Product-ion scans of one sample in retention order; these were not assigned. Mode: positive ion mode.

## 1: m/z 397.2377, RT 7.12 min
93.0699,17
105.0700,15
119.0856,19
131.0856,17
133.1014,16
151.0756,18
171.1168,21
362.1656,20
380.1780,21
397.2420,100

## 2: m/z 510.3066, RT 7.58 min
93.0700,16
95.0856,19
99.0443,18
104.1072,19
107.0856,16
109.0650,17
147.0803,15
184.0737,19
475.2407,21
510.3078,100

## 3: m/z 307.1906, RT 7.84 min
86.0966,46
99.0442,52
107.0857,62
149.0964,43
153.0913,69
159.1171,38
209.1539,39
271.1694,44
289.1800,64
307.1906,100

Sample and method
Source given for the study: Ocean Environmental Samples
Instrument: Q Exactive
This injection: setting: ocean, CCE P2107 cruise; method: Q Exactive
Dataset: 220420 CCEP2107JA EnvMetabOrbi
